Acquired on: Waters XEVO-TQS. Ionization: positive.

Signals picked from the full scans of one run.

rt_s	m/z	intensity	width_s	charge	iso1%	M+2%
139	132.688	2.8e7	114	-	-	-
139	159.982	2.8e7	18	2	32	-
139	115.353	2.7e7	30	-	-	-
139	132.625	2.6e7	108	-	-	-
139	160.297	2.6e7	16	-	-	-
139	133.318	2.6e7	114	-	-	-
139	160.045	2.5e7	20	-	-	-
139	96.883	2.5e7	26	-	-	-
139	178.451	2.5e7	18	2	26	-
139	137.100	2.5e7	20	-	-	-
139	159.919	2.5e7	20	-	-	-
139	97.135	2.5e7	26	-	-	-
139	96.946	2.5e7	28	-	-	-
139	159.730	2.4e7	18	-	-	-
139	137.226	2.4e7	18	-	-	-
139	114.092	2.3e7	26	-	-	-
139	132.562	2.3e7	118	-	-	-
139	136.848	2.3e7	20	-	-	-
139	97.261	2.3e7	24	-	-	-
139	159.604	2.2e7	20	-	-	-
139	113.903	2.1e7	30	-	-	-
139	114.155	2.1e7	26	-	-	-
139	114.029	2.1e7	26	-	-	-
139	113.840	2.0e7	28	-	-	-
139	160.360	1.9e7	18	-	-	-
139	159.541	1.7e7	18	-	-	-
139	114.344	1.7e7	42	-	-	-
139	113.714	1.7e7	28	-	-	-
139	96.567	1.6e7	24	-	-	-
139	113.651	1.5e7	28	-	-	-
139	97.387	1.3e7	26	-	-	-
139	113.588	1.2e7	30	-	-	-
139	114.470	1.2e7	28	-	-	-
139	133.444	1.2e7	100	-	-	-
139	136.533	1.1e7	20	-	-	-
139	195.155	9.8e6	20	-	-	-
139	258.754	9.4e6	74	-	-	-
139	194.903	9.2e6	18	-	-	-
139	194.966	9.1e6	22	-	-	-
139	156.011	9.1e6	28	-	-	-
139	194.840	8.7e6	18	-	-	-
139	242.870	8.3e6	42	-	-	-
139	195.344	8.2e6	18	-	-	-
139	259.384	8.0e6	60	-	-	-
139	179.019	7.7e6	14	-	-	-
139	96.063	5.8e6	22	-	-	-
141	155.002	4.4e7	18	2	33	-
141	155.129	4.3e7	16	2	17	-
141	155.192	4.2e7	18	2	19	-
141	155.065	4.2e7	16	2	21	-
141	154.939	4.2e7	16	-	-	-
141	155.255	4.0e7	18	2	20	-
141	154.876	4.0e7	18	-	-	-
141	154.750	3.9e7	16	-	-	-
141	154.687	3.8e7	16	-	-	-
141	155.318	3.7e7	16	2	26	-
141	154.813	3.7e7	18	-	-	-
141	155.381	3.3e7	18	2	28	-
141	154.624	3.2e7	16	-	-	-
141	136.911	2.7e7	18	-	-	-
141	137.037	2.6e7	20	-	-	-
141	137.163	2.5e7	20	-	-	-
141	137.289	2.5e7	20	-	-	-
141	136.785	2.5e7	18	-	-	-
141	136.974	2.5e7	20	-	-	-
141	154.561	2.3e7	18	-	-	-
141	136.722	2.1e7	20	-	-	-
141	136.659	2.0e7	18	-	-	-
141	137.352	2.0e7	20	-	-	-
141	155.444	2.0e7	20	-	-	-
141	136.596	1.6e7	20	-	-	-
141	137.415	1.4e7	18	-	-	-
141	84.653	1.3e7	154	-	-	-
141	154.498	1.1e7	14	-	-	-
141	156.263	9.5e6	64	-	-	-
141	155.948	9.5e6	66	-	-	-
141	156.200	9.0e6	70	-	-	-
141	243.185	8.8e6	50	-	-	-
141	156.137	8.7e6	68	-	-	-
141	137.479	8.5e6	16	-	-	-
141	243.248	7.9e6	46	-	-	-
141	242.807	7.9e6	42	-	-	-
141	242.744	7.5e6	50	-	-	-
141	243.374	7.5e6	38	-	-	-
143	199.189	1.4e7	24	-	-	-
143	199.063	1.3e7	24	-	-	-
143	199.252	1.2e7	22	-	-	-
143	199.126	1.2e7	24	-	-	-
143	198.874	1.2e7	24	-	-	-
143	199.315	1.2e7	24	-	-	-
143	198.937	1.1e7	24	-	-	-
143	199.000	1.1e7	24	-	-	-
143	198.811	1.1e7	22	-	-	-
143	243.122	9.8e6	36	-	-	-
143	199.378	9.4e6	22	-	-	-
143	243.059	9.3e6	58	-	-	-
143	242.996	8.9e6	40	-	-	-
143	242.933	8.0e6	38	-	-	-
143	243.311	7.6e6	54	-	-	-
143	242.618	6.7e6	30	-	-	-
